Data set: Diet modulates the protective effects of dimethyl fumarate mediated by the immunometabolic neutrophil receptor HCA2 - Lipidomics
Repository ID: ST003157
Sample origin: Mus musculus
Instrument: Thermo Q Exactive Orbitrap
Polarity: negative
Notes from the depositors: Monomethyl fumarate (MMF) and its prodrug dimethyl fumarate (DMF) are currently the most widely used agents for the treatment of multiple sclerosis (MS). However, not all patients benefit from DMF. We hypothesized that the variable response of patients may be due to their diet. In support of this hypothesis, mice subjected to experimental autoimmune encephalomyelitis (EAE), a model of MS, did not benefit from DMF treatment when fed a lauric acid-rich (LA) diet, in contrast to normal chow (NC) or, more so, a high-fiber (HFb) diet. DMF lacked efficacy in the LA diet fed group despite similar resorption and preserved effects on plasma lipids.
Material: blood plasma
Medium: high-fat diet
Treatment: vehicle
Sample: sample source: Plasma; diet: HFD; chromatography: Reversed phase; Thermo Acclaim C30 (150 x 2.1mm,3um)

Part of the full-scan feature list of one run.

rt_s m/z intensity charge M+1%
1124 945.682 3.8e4 - -
1125 846.761 4.4e4 1 56
1125 868.747 3.9e4 - -
1128 982.790 4.0e4 1 57
1128 814.675 4.0e4 1 61
1129 710.672 6.6e4 1 48
1129 1032.812 4.8e4 1 74
1131 680.661 2.6e5 1 46
1131 697.652 7.2e4 - -
1131 670.633 5.1e4 - -
1131 966.793 4.4e4 1 61
1131 634.655 3.8e4 - -
1133 754.698 6.2e4 1 49
1133 505.502 6.2e4 1 39
1133 708.692 6.1e4 1 47
1135 738.703 1.7e5 1 47
1135 784.709 8.2e4 1 53
1135 774.680 4.2e4 1 52
1138 1008.807 7.6e4 1 61
1140 722.672 1.4e5 1 52
1140 676.666 7.3e4 1 42
1143 1040.810 1.4e5 1 70
1143 697.489 1.3e5 1 54
1143 1152.788 4.5e4 1 78
1143 1220.773 4.3e4 1 80
1151 820.746 5.6e4 1 52
1152 1042.827 8.6e4 1 70
1152 846.761 5.6e4 - -
1152 918.722 4.7e4 1 63
1156 1016.811 3.1e5 1 70
1156 966.793 8.2e4 1 65
1156 1084.798 7.6e4 1 83
1156 724.687 7.0e4 1 50
1159 768.713 1.4e5 1 58
1159 722.707 1.3e5 1 42
1159 758.684 4.5e4 - -
1162 752.716 6.7e4 - -
1162 1013.825 6.2e4 1 93
1162 794.728 5.5e4 - -
1164 999.725 3.1e5 1 68
1164 992.810 9.3e4 1 68
1164 988.729 6.6e4 1 64
1164 780.880 6.0e4 - -
1164 1068.798 4.2e4 - -
1167 784.833 5.4e4 - -
1170 860.852 3.2e5 1 14
1170 820.896 6.4e4 - -
1170 837.080 5.1e4 - -
1170 916.857 4.6e4 - -
1170 830.841 4.5e4 - -
1172 928.840 2.3e5 1 18
1172 850.823 1.3e5 - -
1172 1064.816 1.0e5 - -
1172 741.867 8.0e4 1 28
1172 1078.832 7.9e4 1 23
1172 986.799 7.6e4 1 26
1172 834.852 7.3e4 1 28
1172 1132.803 7.1e4 - -
1172 1000.814 6.2e4 1 22
1172 809.855 5.9e4 1 43
1172 1054.784 5.6e4 - -
1172 956.872 5.4e4 - -
1172 848.868 5.0e4 - -
1172 970.829 4.9e4 1 34
1172 1024.861 4.6e4 - -
1172 1200.791 4.2e4 - -
1172 646.943 4.1e4 - -
1172 898.830 3.8e4 - -
1175 874.868 2.2e5 1 14
1175 942.855 1.7e5 1 15
1175 996.828 1.7e5 1 20
1175 782.835 1.7e5 1 12
1175 1010.843 1.2e5 - -
1175 918.811 1.1e5 1 20
1175 766.864 8.8e4 - -
1175 864.839 8.2e4 - -
1175 932.827 7.6e4 1 25
1175 888.884 6.6e4 - -
1175 768.903 5.0e4 1 24
1175 877.842 4.4e4 1 48
1175 852.820 4.3e4 - -
1177 724.877 6.8e5 1 13
1177 792.864 4.8e5 1 13
1177 738.892 3.3e5 - -
1177 806.880 2.6e5 1 18
1177 605.891 1.3e5 - -
1177 698.876 1.2e5 1 15
1177 728.863 1.1e5 1 15
1177 796.851 9.5e4 - -
1177 716.845 8.0e4 - -
1177 902.842 5.4e4 1 36
1177 644.904 4.9e4 - -
1177 994.823 4.8e4 1 71
1177 690.885 4.1e4 - -
1177 905.068 4.0e4 1 31
1177 714.931 4.0e4 - -
1180 602.915 5.1e5 1 12
1180 452.923 3.8e5 1 9
1180 384.936 1.9e5 - -
1180 589.902 1.3e5 1 40
1180 630.889 1.2e5 - -
1180 684.918 8.7e4 - -
1180 752.907 7.5e4 - -
1180 562.900 7.2e4 - -
1180 700.915 6.1e4 1 23
1180 496.950 4.8e4 - -
1180 568.841 4.5e4 - -
1180 619.907 4.4e4 - -
1180 582.882 4.0e4 - -
1181 1044.839 1.1e5 1 69
1181 769.091 6.3e4 - -
1181 782.727 5.6e4 1 59
1181 658.396 5.0e4 2 80
1181 694.865 4.6e4 - -
1181 438.099 4.2e4 - -
1181 398.951 4.1e4 - -
1181 604.872 4.0e4 - -
1184 670.904 3.8e5 1 14
1184 580.867 9.5e4 - -
1184 712.892 6.2e4 - -
1184 766.731 5.7e4 - -
1184 442.895 5.6e4 - -
1184 762.854 4.6e4 - -
1184 736.720 4.2e4 - -
1184 565.558 4.0e4 - -
1184 862.686 3.8e4 - -
1187 578.870 3.0e5 - -
1187 646.859 2.7e5 1 10
1187 510.882 2.2e5 - -
1187 714.848 2.2e5 - -
1187 316.948 1.8e5 1 7
1187 537.902 1.2e5 - -
1187 592.886 1.1e5 - -
1187 521.914 1.0e5 - -
1187 660.875 1.0e5 - -
1187 616.930 9.9e4 - -
1187 673.879 9.6e4 - -
1187 632.926 8.0e4 - -
1187 701.102 7.7e4 - -
1187 564.938 7.4e4 - -
1187 548.942 7.1e4 - -
1187 524.898 7.0e4 - -
1187 512.879 6.9e4 - -
1187 739.896 4.9e4 - -
1187 636.830 4.7e4 - -
1187 626.876 4.5e4 - -
1187 469.914 3.8e4 - -
1192 533.531 8.3e4 - -
1195 1046.853 6.4e4 - -
1195 848.773 4.1e4 - -
1198 1092.903 1.1e5 - -
1198 633.115 8.2e4 - -
1198 976.838 6.2e4 1 76
1200 534.927 4.0e5 1 10
1200 1118.921 6.2e4 - -
1203 466.939 1.6e5 1 11
1203 1066.888 1.4e5 1 71
1203 796.741 9.9e4 1 52
1203 750.735 7.1e4 - -
1203 752.714 5.4e4 1 50
1203 1047.857 4.5e4 1 34
1206 686.426 1.0e5 1 42
1206 676.397 7.6e4 1 52
1206 714.457 5.7e4 - -
1206 834.850 5.5e4 - -
1206 784.830 4.8e4 - -
1206 704.428 4.3e4 - -
1206 972.861 4.2e4 1 40
1206 1187.894 4.2e4 1 88
1208 1119.907 1.6e5 1 67
1211 1093.895 1.2e5 1 65
1211 1425.980 4.7e4 1 75
1214 946.844 6.2e4 1 60
1217 1080.903 6.3e4 1 75
1222 925.751 2.3e5 1 57
1222 1390.051 1.0e5 1 78
1222 899.735 9.1e4 1 55
1225 978.850 3.8e5 1 70
1228 952.835 4.5e5 1 71
1228 593.588 4.4e4 1 42
1228 1451.993 4.2e4 1 79
1231 1162.907 5.4e4 - -
1231 1107.906 4.7e4 1 85
1231 902.817 4.7e4 1 57
1231 519.150 3.9e4 - -
1233 520.910 8.2e5 1 10
1233 656.886 4.5e5 1 12
1233 602.914 4.0e5 1 10
1233 534.926 3.5e5 1 10
1233 954.849 3.4e5 1 59
1233 928.835 3.4e5 1 60
1233 452.923 3.1e5 - -
1233 724.873 2.8e5 1 12
1233 670.902 2.2e5 1 12
1233 578.869 1.8e5 1 9
1233 510.881 1.7e5 - -
1233 792.861 1.6e5 - -
1233 646.857 1.5e5 - -
1233 738.889 1.4e5 - -
1233 378.153 1.4e5 - -
1233 384.935 1.3e5 - -
1233 316.947 1.1e5 - -
1233 339.201 1.1e5 - -
1233 806.876 1.0e5 - -
1233 497.139 1.0e5 - -
1233 1427.995 1.0e5 1 83
1233 565.126 1.0e5 - -
1233 860.849 9.5e4 - -
1233 714.844 8.9e4 - -
1233 874.864 8.0e4 - -
1233 633.114 7.7e4 - -
1233 592.885 7.5e4 - -
1233 537.901 7.4e4 - -
1233 782.832 6.9e4 - -
1233 701.101 6.7e4 - -
1233 605.889 6.5e4 - -
1233 1454.008 6.2e4 1 80
1233 918.807 6.2e4 1 43
1233 616.929 6.1e4 - -
1233 660.873 5.9e4 - -
1233 630.886 5.6e4 - -
1233 548.942 5.6e4 - -
1233 524.897 5.5e4 - -
1233 996.820 5.3e4 - -
1233 564.937 5.3e4 - -
1233 512.878 5.3e4 - -
1233 311.202 5.2e4 - -
1233 1257.895 5.1e4 1 66
1233 728.860 5.0e4 - -
1233 1010.839 4.5e4 - -
1233 698.873 4.4e4 - -
1233 496.949 4.4e4 - -
1233 769.089 4.4e4 - -
1233 945.828 4.3e4 - -
1233 1325.882 4.3e4 1 65
1233 1064.811 4.2e4 - -
1233 850.820 4.2e4 - -
1233 684.917 4.2e4 - -
1233 648.855 4.2e4 - -
1233 442.894 3.8e4 - -
1236 325.185 1.7e5 - -
1236 998.877 1.0e5 1 66
1236 1189.908 8.4e4 1 71
1236 561.562 5.6e4 - -
1239 362.167 1.6e5 1 14
1239 1163.892 7.1e4 1 76
1239 1033.845 6.8e4 1 59
1239 1231.881 4.1e4 1 60
1241 1121.921 3.1e5 1 75
1241 1095.908 2.9e5 1 70
1241 966.850 2.6e5 1 69
1241 974.876 5.9e4 1 65
1241 1069.889 5.6e4 1 67
1244 293.176 1.9e5 - -
1244 951.765 4.5e4 1 73
1244 977.781 4.0e4 1 66
1247 927.766 2.3e5 1 63
1247 901.750 2.0e5 1 62
1247 1053.885 1.5e5 1 78
1247 942.850 1.1e5 1 60
1247 1004.865 6.0e4 1 74
1252 361.163 7.8e5 - -
1252 930.850 2.2e5 1 61
1252 904.835 1.4e5 1 63
1252 1430.008 6.7e4 1 78
1252 621.619 4.6e4 1 49
1255 429.150 9.3e4 1 22
1255 970.836 8.5e4 1 80
1255 1456.024 7.2e4 1 91
1255 459.328 6.3e4 - -
1257 956.866 6.0e5 1 71
1257 656.886 5.3e5 1 11
1257 602.914 4.0e5 1 13
1257 534.926 3.4e5 - -
1257 724.873 3.4e5 1 11
1257 452.923 3.3e5 1 9
1257 670.902 2.5e5 1 12
1257 578.869 2.2e5 - -
1257 792.861 1.9e5 1 10
1257 510.881 1.9e5 - -
1257 646.857 1.7e5 - -
1257 738.889 1.5e5 - -
1257 466.938 1.3e5 - -
1257 384.935 1.3e5 - -
1257 378.153 1.3e5 1 38
1257 806.876 1.3e5 - -
1257 316.947 1.3e5 - -
1257 860.849 1.2e5 1 18
1257 714.845 1.2e5 - -
1257 565.126 1.1e5 1 31
1257 633.114 9.6e4 1 22
1257 1006.881 8.9e4 1 87
1257 946.836 8.9e4 1 63
1257 1109.921 8.6e4 1 68
1257 592.885 8.6e4 - -
1257 537.901 8.6e4 - -
1257 874.864 8.3e4 1 13
1257 782.832 8.0e4 - -
1257 605.889 7.8e4 - -
1257 660.873 7.2e4 - -
1257 630.886 6.8e4 - -
1257 616.929 6.6e4 - -
1257 701.101 6.4e4 - -
1257 580.866 6.3e4 - -
1257 512.878 6.3e4 - -
1257 524.897 6.2e4 - -
1257 769.089 5.9e4 - -
1257 564.937 5.8e4 - -
1257 728.860 5.7e4 - -
1257 698.874 5.6e4 - -
1257 548.942 5.5e4 - -
1257 684.917 5.5e4 - -
1257 973.855 5.4e4 - -
1257 648.855 5.3e4 - -
1257 918.807 4.9e4 - -
1257 351.134 4.9e4 1 16
1257 632.925 4.9e4 - -
1257 950.879 4.8e4 1 75
1257 496.949 4.7e4 - -
1257 562.899 4.6e4 - -
1257 673.877 4.5e4 - -
1257 796.847 4.4e4 - -
1257 837.076 4.3e4 - -
1257 1010.838 4.2e4 - -
1257 752.904 4.2e4 - -
1257 442.894 4.2e4 - -
1257 716.842 3.9e4 - -
1257 326.188 3.8e4 - -
1260 918.850 1.0e5 - -
1260 944.865 9.0e4 1 62
1260 994.881 4.5e4 1 79
1266 903.766 1.0e5 - -
1266 929.782 9.9e4 1 60
1268 1123.936 3.3e5 1 72
1268 1191.923 6.3e4 1 77
1268 1418.100 4.7e4 1 112
1271 932.866 4.0e5 1 65
1271 958.881 3.2e5 1 65
1271 1097.920 1.2e5 1 64
1271 527.447 5.2e4 - -
1279 946.881 6.7e4 1 70
1281 649.651 5.0e4 1 52
1284 311.169 1.1e5 - -
1284 656.886 9.4e4 - -
1284 724.874 5.9e4 - -
1284 429.151 5.7e4 - -
1284 378.153 5.4e4 - -
1284 497.139 5.1e4 - -
1284 670.902 5.0e4 - -
1284 578.869 4.4e4 - -
1284 510.882 4.2e4 - -
1284 792.861 4.1e4 - -
1284 565.126 4.0e4 - -
1287 960.897 1.8e5 1 64
1287 1486.163 1.7e5 1 104
1298 925.804 4.4e4 1 77
1301 1554.228 1.0e5 1 121
1301 1126.956 5.1e4 1 34
1301 677.682 4.4e4 1 48
1303 520.911 7.2e5 1 9
1303 602.914 3.9e5 1 10
1303 534.926 2.8e5 1 11
1303 578.870 2.4e5 - -
1303 510.882 1.8e5 - -
1303 384.936 9.6e4 - -
1303 497.139 8.7e4 1 18
1303 633.114 8.2e4 1 22
1303 565.126 8.1e4 - -
1303 616.930 7.4e4 - -
1303 378.154 7.0e4 - -
1303 429.151 6.8e4 - -
1303 701.102 5.7e4 - -
1303 698.874 5.3e4 - -
1303 524.898 5.2e4 - -
1303 564.937 5.0e4 - -
1303 512.879 5.0e4 - -
1303 548.942 4.0e4 - -
1303 927.817 4.0e4 - -
1306 656.887 6.1e5 1 12
1306 724.874 4.9e5 1 10
1306 792.862 3.1e5 - -
1306 670.902 2.9e5 1 12
1306 646.858 2.3e5 - -
1306 738.890 2.3e5 - -
1306 860.850 1.9e5 1 15
1306 806.878 1.8e5 - -
1306 714.845 1.8e5 - -
1306 782.833 1.3e5 - -
1306 928.835 1.3e5 1 21
1306 874.865 1.2e5 - -
1306 316.948 1.1e5 - -
1306 592.886 9.1e4 - -
1306 728.861 8.6e4 - -
1306 996.825 8.4e4 - -
1306 850.820 8.2e4 - -
1306 660.874 7.8e4 - -
1306 942.853 7.7e4 - -
1306 580.867 7.5e4 - -
1306 648.855 7.4e4 - -
1306 796.848 6.6e4 - -
